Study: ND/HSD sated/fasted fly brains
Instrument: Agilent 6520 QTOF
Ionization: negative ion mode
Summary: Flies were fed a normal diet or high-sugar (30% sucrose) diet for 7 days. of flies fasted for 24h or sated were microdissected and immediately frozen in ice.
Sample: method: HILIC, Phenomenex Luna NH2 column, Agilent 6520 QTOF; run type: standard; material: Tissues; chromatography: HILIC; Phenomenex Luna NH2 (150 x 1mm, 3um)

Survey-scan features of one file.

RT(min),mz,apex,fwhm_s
35.46,490.798,5.1e2,10
35.48,339.033,6.9e2,18
35.48,311.900,5.7e2,7
35.48,330.988,5.5e2,30
35.50,212.915,8.1e2,12
35.50,390.811,5.5e2,18
35.51,120.039,9.7e2,7
35.51,209.932,9.6e2,11
35.51,135.971,8.0e2,40
35.51,430.830,6.4e2,43
35.51,386.814,5.0e2,19
35.53,233.041,5.8e2,8
35.60,727.997,6.4e2,20
35.60,241.217,5.5e2,22
35.60,994.030,4.9e2,69
35.60,1010.019,4.8e2,15
35.61,311.904,8.1e2,16
35.61,855.976,5.0e2,11
35.63,263.045,7.5e2,6
35.65,194.906,1.2e3,30
35.65,417.071,8.9e2,11
35.65,327.014,6.4e2,20
35.65,338.893,5.3e2,26
35.65,192.073,5.2e2,15
35.66,212.073,9.4e2,29
35.66,289.908,7.4e2,18
35.66,265.145,5.2e2,8
35.68,138.019,7.3e2,19
35.70,274.880,1.1e3,62
35.70,235.182,1.0e3,35
35.70,281.246,7.3e2,16
35.70,212.917,6.9e2,7
35.70,211.923,6.0e2,15
35.71,209.069,1.0e3,31
35.71,442.869,5.0e2,13
35.73,196.901,7.7e2,8
35.73,475.837,5.6e2,20
35.73,117.001,5.5e2,30
35.75,225.078,6.9e2,36
35.76,256.236,7.8e2,96
35.76,338.897,7.0e2,17
35.76,727.987,6.1e2,15
35.78,335.900,8.9e2,18
35.80,311.901,8.8e2,16
35.80,312.900,6.6e2,15
35.81,199.171,8.8e2,49
35.83,390.810,4.9e2,14
35.85,150.937,1.1e3,10
35.88,281.249,7.5e2,15
35.88,286.097,5.2e2,14
35.88,330.986,5.1e2,9
35.91,1031.973,6.7e2,9
35.93,199.168,5.4e2,9
35.93,211.924,4.8e2,5
35.95,150.937,1.2e3,62
35.95,727.994,9.8e2,16
35.95,312.903,8.4e2,50
35.95,806.244,5.2e2,9
35.95,250.147,5.0e2,10
35.95,165.022,4.8e2,9
35.96,212.914,7.5e2,8
35.96,173.077,5.8e2,38
35.96,386.821,5.0e2,19
35.96,290.905,4.9e2,33
35.98,212.076,5.4e2,10
36.00,263.046,7.6e2,17
36.00,780.023,4.7e2,10
36.01,807.987,7.7e2,14
36.03,335.903,8.1e2,9
36.03,205.159,7.1e2,36
36.03,205.053,4.7e2,10
36.06,141.015,7.0e2,49
36.06,339.029,6.6e2,8
36.08,606.002,7.1e2,18
36.08,196.995,5.9e2,13
36.08,185.153,5.7e2,10
36.08,939.999,4.7e2,6
36.10,311.904,7.8e2,11
36.10,289.907,7.0e2,23
36.10,212.073,6.9e2,14
36.10,291.104,5.4e2,6
36.15,423.091,6.6e2,34
36.15,356.997,4.8e2,15
36.16,209.069,8.5e2,11
36.16,152.034,5.5e2,15
36.18,311.899,7.3e2,5
36.18,271.085,7.3e2,21
36.18,339.033,7.2e2,23
36.20,312.982,7.1e2,7
36.20,727.996,6.1e2,6
36.20,709.940,4.8e2,57
36.21,281.250,6.3e2,36
36.21,138.021,5.8e2,27
36.21,365.887,4.8e2,22
36.23,272.882,5.5e2,11
36.25,968.997,1.0e3,22
36.25,354.854,7.2e2,56
36.25,351.092,5.2e2,7
36.26,330.988,5.9e2,12
36.26,248.042,4.9e2,20
